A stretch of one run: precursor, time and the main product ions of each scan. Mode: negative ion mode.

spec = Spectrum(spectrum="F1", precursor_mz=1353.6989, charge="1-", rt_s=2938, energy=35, peaks=[(1338.7507, 0.289), (1337.6816, 1.000), (1336.9008, 0.419), (1320.6783, 0.038), (1319.6921, 0.098), (1313.7926, 0.069), (1312.7183, 0.235), (1312.0923, 0.044), (1294.6687, 0.037), (1198.7312, 0.054), (1189.6727, 0.128), (1172.5902, 0.044), (1051.6013, 0.039), (979.5531, 0.034), (978.5924, 0.037)])

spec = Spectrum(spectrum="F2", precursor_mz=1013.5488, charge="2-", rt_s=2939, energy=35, peaks=[(1992.3446, 0.106), (1978.3627, 0.074), (1971.8759, 0.039), (1966.9557, 0.090), (1551.7411, 0.049), (1442.4266, 0.076), (1208.6396, 0.075), (1149.5709, 0.062), (1111.5286, 0.052), (995.6924, 1.000), (956.6368, 0.049), (883.4415, 0.049), (723.7420, 0.044), (721.2393, 0.045), (607.6525, 0.108)])

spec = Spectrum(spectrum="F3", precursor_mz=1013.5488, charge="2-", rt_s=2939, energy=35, peaks=[(1552.8304, 0.034), (996.1632, 1.000), (994.0986, 0.036)])

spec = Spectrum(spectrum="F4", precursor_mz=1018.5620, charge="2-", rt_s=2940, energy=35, peaks=[(1994.1066, 0.069), (1979.8534, 0.087), (1978.9806, 0.072), (1969.4867, 0.038), (1965.6790, 0.041), (1944.7574, 0.171), (1900.0526, 0.072), (1797.3464, 0.035), (1553.8093, 0.071), (1448.6891, 0.048), (1200.2305, 0.157), (1045.6104, 0.052), (998.7081, 0.479), (998.0767, 1.000), (977.2441, 0.400), (960.1464, 0.244), (958.3184, 0.036), (950.2285, 0.038), (947.5869, 0.104), (932.0250, 0.041), (833.6138, 0.199), (809.4629, 0.101), (653.5870, 0.038), (461.3254, 0.092), (452.1535, 0.077)])

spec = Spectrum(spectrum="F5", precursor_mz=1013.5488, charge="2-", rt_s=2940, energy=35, peaks=[(1997.5355, 0.248), (1990.9396, 0.271), (1987.4480, 0.194), (1983.6654, 0.512), (1975.3845, 0.271), (1954.6591, 0.466), (1944.8085, 0.172), (1926.8207, 1.000), (1831.7047, 0.150), (1796.8307, 0.155), (1388.0026, 0.297), (1262.6970, 0.303), (1233.8330, 0.500), (1219.3799, 0.367), (976.1904, 0.305), (942.8417, 0.294), (609.4033, 0.150), (408.5507, 0.226)])

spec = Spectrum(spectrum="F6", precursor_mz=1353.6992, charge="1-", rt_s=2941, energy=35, peaks=[(1338.7069, 0.176), (1337.6890, 1.000), (1336.8925, 0.429), (1320.7621, 0.039), (1319.6985, 0.082), (1313.8042, 0.040), (1312.7567, 0.299), (1294.7106, 0.047), (1198.6112, 0.054), (1189.6626, 0.117), (1172.5996, 0.036), (1051.5940, 0.038), (978.6537, 0.043), (961.6400, 0.042)])

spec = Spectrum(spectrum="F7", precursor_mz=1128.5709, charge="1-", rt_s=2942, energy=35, peaks=[(1111.2457, 0.035), (1110.5720, 1.000), (1066.5754, 0.049), (963.4907, 0.224), (958.6177, 0.053), (919.6058, 0.052), (881.6996, 0.039), (752.3678, 0.081), (733.4828, 0.191), (715.5370, 0.059), (489.3372, 0.096), (394.3913, 0.034), (374.1965, 0.162)])

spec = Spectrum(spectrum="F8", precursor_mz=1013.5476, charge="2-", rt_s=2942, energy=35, peaks=[(995.6216, 1.000)])

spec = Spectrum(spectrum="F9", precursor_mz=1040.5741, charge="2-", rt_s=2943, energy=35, peaks=[(1987.3718, 0.868), (1981.3981, 1.000), (1936.7987, 0.132), (1889.9926, 0.337), (1884.4662, 0.151), (1023.8748, 0.607), (950.4276, 0.602), (844.6448, 0.456), (678.3400, 0.352)])

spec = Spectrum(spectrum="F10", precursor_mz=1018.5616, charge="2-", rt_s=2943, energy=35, peaks=[(1997.0367, 0.291), (1990.5001, 0.080), (1974.9413, 0.339), (1973.7297, 0.391), (1970.1649, 0.137), (1962.6072, 0.061), (1956.8636, 0.564), (1953.1781, 0.069), (1943.8269, 0.356), (1929.8959, 0.067), (1915.7953, 0.080), (1763.9366, 0.148), (1601.3392, 0.156), (1578.1537, 0.092), (1316.7322, 0.345), (1021.8776, 0.148), (1002.4031, 0.242), (998.1409, 1.000), (976.9592, 0.198), (976.3583, 0.117), (969.2383, 0.675), (366.3156, 0.049)])

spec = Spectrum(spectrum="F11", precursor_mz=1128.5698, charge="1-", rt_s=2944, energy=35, peaks=[(1111.5562, 0.073), (1110.5400, 1.000), (1066.6899, 0.099), (963.4916, 0.162), (958.5630, 0.052), (919.6737, 0.075), (753.3337, 0.031), (752.4452, 0.078), (733.5438, 0.140), (715.5507, 0.048), (568.3379, 0.050), (489.2919, 0.057), (394.3881, 0.034), (374.2964, 0.117)])

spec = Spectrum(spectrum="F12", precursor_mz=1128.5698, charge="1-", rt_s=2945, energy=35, peaks=[(1112.7108, 0.064), (1111.5685, 0.876), (1110.5718, 1.000), (1067.6440, 0.052), (1066.6797, 0.037), (964.5332, 0.137), (963.4395, 0.213), (959.5111, 0.038), (920.5553, 0.042), (919.6476, 0.040), (881.5443, 0.030), (754.6399, 0.041), (753.5917, 0.037), (752.3777, 0.093), (734.4905, 0.079), (733.4578, 0.187), (715.5035, 0.076), (489.3543, 0.062), (374.3199, 0.224)])

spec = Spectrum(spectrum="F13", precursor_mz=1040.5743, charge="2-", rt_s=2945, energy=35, peaks=[(1998.6888, 1.000), (1991.9972, 0.086), (1964.5111, 0.086), (1944.3030, 0.487), (1930.5111, 0.262), (1858.9227, 0.182), (1023.8865, 0.087), (1006.5044, 0.165), (997.6840, 0.952), (996.4122, 0.586), (943.4144, 0.087), (912.5638, 0.427), (669.0479, 0.130), (623.5031, 0.261)])

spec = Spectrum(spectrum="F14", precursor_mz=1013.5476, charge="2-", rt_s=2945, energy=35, peaks=[(1987.2932, 0.730), (996.1365, 1.000)])

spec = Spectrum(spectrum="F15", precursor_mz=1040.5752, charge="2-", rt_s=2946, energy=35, peaks=[(1999.7152, 0.364), (1998.6428, 0.572), (1997.9242, 0.368), (1987.5525, 1.000), (1970.2000, 0.218), (1930.0256, 0.292), (1906.2789, 0.622), (1827.7092, 0.157), (1787.1461, 0.259), (1022.8103, 0.379), (1018.9121, 0.145), (1003.5118, 0.135), (942.7035, 0.230), (924.7496, 0.679)])

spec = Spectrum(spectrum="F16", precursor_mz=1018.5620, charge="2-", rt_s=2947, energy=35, peaks=[(1992.7604, 0.036), (1933.2606, 0.098), (1916.0228, 0.061), (1794.8666, 0.036), (1790.3601, 0.809), (1739.8689, 0.031), (1237.1897, 0.070), (1000.8906, 0.090), (996.9465, 1.000), (989.8174, 0.038), (988.8091, 0.070), (988.1504, 0.379), (979.0811, 0.098), (968.2338, 0.080), (956.4227, 0.072), (947.1262, 0.038), (782.1188, 0.084), (718.5635, 0.060), (675.5980, 0.044)])

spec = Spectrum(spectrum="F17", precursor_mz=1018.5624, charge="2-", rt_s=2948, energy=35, peaks=[(1997.1505, 0.081), (1991.8468, 0.112), (1970.7361, 1.000), (1912.6310, 0.039), (1902.5990, 0.104), (1888.5930, 0.032), (1860.9896, 0.065), (1304.4755, 0.081), (1001.3823, 0.107), (1000.1313, 0.327), (997.2670, 0.122), (994.7178, 0.169), (988.7705, 0.293), (987.3586, 0.331), (977.9531, 0.103), (975.5271, 0.072), (974.8064, 0.147), (920.6066, 0.062), (834.6398, 0.154), (791.5179, 0.387), (782.5520, 0.112), (781.3669, 0.198), (647.7759, 0.039)])

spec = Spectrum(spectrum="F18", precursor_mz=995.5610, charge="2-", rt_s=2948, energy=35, peaks=[(1874.9655, 0.092), (1571.9427, 0.073), (1570.8910, 0.238), (1569.8857, 0.287), (1553.8839, 0.081), (1552.7428, 0.282), (1551.7983, 0.300), (1534.6913, 0.068), (1459.8528, 0.309), (1458.8986, 0.296), (1442.0010, 0.058), (1209.6328, 0.078), (1208.6852, 0.128), (1149.7396, 0.120), (1092.8102, 0.082), (987.2947, 0.419), (975.6725, 0.170), (974.8586, 1.000), (937.3003, 0.062), (928.8557, 0.070), (849.2697, 0.310), (840.8810, 0.094), (833.2479, 0.508), (832.5055, 0.653), (823.8186, 0.291), (811.7441, 0.182), (794.6595, 0.188), (793.7308, 0.817), (784.9429, 0.748), (776.5768, 0.067), (775.8372, 0.184), (740.5614, 0.154), (710.6651, 0.205), (683.4978, 0.191), (680.8236, 0.073), (439.3499, 0.300)])

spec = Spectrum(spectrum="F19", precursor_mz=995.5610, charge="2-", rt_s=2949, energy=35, peaks=[(1875.9871, 0.113), (1874.9979, 0.216), (1570.8990, 0.271), (1569.8539, 0.450), (1552.8165, 0.285), (1551.7837, 0.412), (1459.9615, 0.129), (1458.8239, 0.421), (1250.5515, 0.104), (1209.6541, 0.091), (1208.6650, 0.215), (1094.7732, 0.088), (987.7791, 0.158), (987.1252, 0.270), (975.1880, 0.778), (974.5427, 0.918), (903.5881, 0.098), (857.5250, 0.133), (849.2091, 0.520), (841.0431, 0.097), (840.3857, 0.131), (833.1221, 0.667), (832.5031, 0.701), (823.9094, 0.464), (793.8011, 1.000), (784.7281, 0.724), (775.6537, 0.232), (766.4671, 0.094), (740.5590, 0.163), (710.5302, 0.264), (701.7695, 0.174), (683.4294, 0.359), (612.5027, 0.093), (555.4260, 0.138), (440.5108, 0.120), (439.4534, 0.354)])

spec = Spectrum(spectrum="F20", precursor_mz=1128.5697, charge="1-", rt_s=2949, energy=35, peaks=[(1111.6460, 0.063), (1110.4969, 1.000), (1098.6901, 0.071), (1066.6667, 0.072), (963.5785, 0.172), (958.5186, 0.031), (945.5306, 0.030), (919.5789, 0.115), (753.5037, 0.038), (752.5444, 0.042), (733.4835, 0.201), (715.3828, 0.030), (489.3216, 0.057), (394.2017, 0.037), (374.2695, 0.166)])

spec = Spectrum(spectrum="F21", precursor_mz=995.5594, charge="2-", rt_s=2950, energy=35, peaks=[(1875.6266, 0.070), (1874.8363, 0.124), (1571.9384, 0.074), (1570.9117, 0.134), (1569.8707, 0.233), (1553.8214, 0.200), (1552.8145, 0.210), (1551.7728, 0.288), (1459.9034, 0.165), (1458.9050, 0.321), (1307.7726, 0.062), (1221.9734, 0.062), (1208.4241, 0.138), (987.3586, 0.393), (975.8002, 0.075), (974.8800, 1.000), (937.3306, 0.091), (857.8801, 0.066), (849.2987, 0.318), (840.9546, 0.083), (833.1525, 0.709), (832.4323, 0.572), (824.0587, 0.362), (794.5354, 0.086), (793.6901, 0.717), (785.6307, 0.195), (784.7827, 0.647), (776.5079, 0.068), (775.7849, 0.083), (766.7608, 0.086), (740.5377, 0.087), (710.6744, 0.185), (701.9037, 0.084), (694.2150, 0.062), (683.4556, 0.121), (439.4276, 0.207)])

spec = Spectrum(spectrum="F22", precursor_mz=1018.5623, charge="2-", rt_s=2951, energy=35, peaks=[(1982.9548, 0.241), (1971.3781, 0.033), (1020.2471, 0.055), (997.1477, 1.000), (988.3774, 0.319), (978.5919, 0.123), (968.1959, 0.239), (959.1239, 0.181), (938.5651, 0.067), (908.1027, 0.211), (890.3666, 0.150), (839.0847, 0.036), (677.2081, 0.157), (638.8309, 0.093), (627.5156, 0.031), (623.3746, 0.045)])

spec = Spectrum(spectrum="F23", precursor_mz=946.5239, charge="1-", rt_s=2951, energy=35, peaks=[(928.5812, 0.266), (882.6058, 0.100), (815.5289, 0.102), (776.4980, 0.083), (771.5083, 0.257), (613.5471, 0.034), (595.4209, 0.062), (591.4633, 0.182), (482.3605, 1.000), (354.3379, 0.040)])

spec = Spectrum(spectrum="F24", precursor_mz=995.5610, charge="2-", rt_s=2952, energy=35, peaks=[(1981.9115, 0.141), (1876.1251, 0.076), (1874.9221, 0.068), (1570.7504, 0.186), (1569.8385, 0.223), (1553.5900, 0.079), (1552.8463, 0.115), (1551.7362, 0.198), (1509.9415, 0.075), (1471.8966, 0.056), (1459.8375, 0.136), (1458.8374, 0.225), (1265.7651, 0.067), (1209.7622, 0.058), (1208.6998, 0.213), (987.2390, 0.147), (974.8777, 1.000), (939.1161, 0.056), (929.0713, 0.058), (928.3402, 0.086), (857.9445, 0.055), (849.5040, 0.128), (840.6477, 0.073), (832.5710, 0.555), (824.6749, 0.053), (824.0156, 0.262), (811.6317, 0.052), (793.8779, 0.558), (785.6506, 0.106), (784.7421, 0.602), (776.0651, 0.101), (740.4528, 0.090), (710.5004, 0.164), (683.3514, 0.190), (505.8618, 0.064), (439.4154, 0.236)])

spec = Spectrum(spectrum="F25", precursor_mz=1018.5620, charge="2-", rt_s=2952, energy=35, peaks=[(1919.2374, 0.058), (1907.5862, 0.053), (1830.5901, 0.034), (1677.7968, 0.074), (1003.8276, 0.134), (1000.7329, 0.122), (994.6467, 0.096), (993.8663, 0.050), (988.6470, 0.077), (987.2733, 1.000), (981.3717, 0.075), (978.4492, 0.055), (977.7583, 0.109), (973.6185, 0.087), (970.7408, 0.164), (965.2644, 0.143), (932.6858, 0.116)])

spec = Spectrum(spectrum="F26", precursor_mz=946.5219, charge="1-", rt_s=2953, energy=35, peaks=[(928.5663, 0.278), (884.5789, 0.037), (882.6171, 0.075), (815.3829, 0.127), (776.6035, 0.090), (771.5512, 0.209), (758.5916, 0.040), (595.5129, 0.087), (591.4644, 0.177), (482.3685, 1.000)])

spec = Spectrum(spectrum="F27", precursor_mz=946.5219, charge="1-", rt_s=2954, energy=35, peaks=[(929.4680, 0.184), (928.5068, 0.242), (885.6151, 0.033), (883.5716, 0.047), (882.5457, 0.031), (816.4745, 0.071), (815.4452, 0.101), (776.4481, 0.052), (772.4922, 0.113), (771.4738, 0.224), (613.4239, 0.058), (596.3414, 0.032), (595.4645, 0.066), (592.3715, 0.070), (591.4186, 0.177), (483.4706, 0.261), (482.3622, 1.000)])

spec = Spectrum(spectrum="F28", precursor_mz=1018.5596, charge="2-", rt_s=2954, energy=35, peaks=[(1988.0461, 0.232), (1984.4797, 0.293), (1983.8224, 0.562), (1941.4089, 0.112), (1932.0084, 0.104), (1896.2389, 0.201), (1879.7489, 0.154), (1816.9808, 0.197), (1456.2882, 0.128), (1423.0309, 0.144), (1004.0516, 0.875), (1000.8990, 1.000), (997.2733, 0.217), (994.3003, 0.119), (989.9949, 0.120), (988.5896, 0.677), (987.7552, 0.885), (968.1147, 0.867), (956.7667, 0.526), (781.5022, 0.152), (777.5853, 0.203), (723.3394, 0.096), (716.6707, 0.224), (462.5430, 0.312)])

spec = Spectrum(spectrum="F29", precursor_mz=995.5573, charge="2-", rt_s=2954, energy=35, peaks=[(1874.9655, 0.054), (1570.8817, 0.146), (1569.8571, 0.178), (1553.6893, 0.069), (1552.9249, 0.159), (1551.7529, 0.091), (1534.8041, 0.051), (1460.7715, 0.068), (1459.8075, 0.165), (1458.7413, 0.099), (1265.9103, 0.061), (1221.7271, 0.093), (1209.6003, 0.055), (1208.6304, 0.177), (987.3567, 0.188), (975.7728, 0.168), (974.8947, 0.635), (888.9702, 0.052), (849.2715, 0.107), (840.7617, 0.081), (832.9591, 1.000), (824.1854, 0.177), (811.9764, 0.105), (793.8000, 0.539), (785.6340, 0.094), (784.7180, 0.361), (776.1616, 0.110), (775.5006, 0.058), (741.6516, 0.062), (740.5344, 0.080), (710.8521, 0.244), (683.5502, 0.159), (680.5638, 0.103), (569.4136, 0.054), (440.5105, 0.060), (439.3397, 0.129)])

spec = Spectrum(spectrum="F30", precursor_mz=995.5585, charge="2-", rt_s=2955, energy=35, peaks=[(1875.8323, 0.141), (1857.6135, 0.088), (1570.8947, 0.320), (1570.0519, 0.250), (1552.7607, 0.156), (1551.6637, 0.287), (1534.5634, 0.081), (1459.9279, 0.141), (1458.8678, 0.271), (1307.8888, 0.090), (1209.7887, 0.087), (1208.8379, 0.106), (1207.9177, 0.118), (1093.5983, 0.108), (987.1681, 0.364), (975.3108, 0.419), (974.6630, 0.800), (858.3967, 0.092), (849.2279, 0.277), (832.7235, 1.000), (823.8585, 0.263), (815.0017, 0.126), (794.2299, 0.256), (793.5571, 0.673), (785.6888, 0.110), (784.8047, 0.484), (775.8468, 0.325), (766.6488, 0.082), (745.4827, 0.073), (741.5160, 0.112), (711.0743, 0.163), (710.3802, 0.126), (702.2346, 0.095), (684.4033, 0.089), (683.4111, 0.218), (439.2664, 0.333)])

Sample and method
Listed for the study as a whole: food metagenome, blank sample
Mass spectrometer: LTQ-FT (Thermo Fisher Scientific)
Sample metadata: organism: food metagenome; food: Yogurt
Dataset: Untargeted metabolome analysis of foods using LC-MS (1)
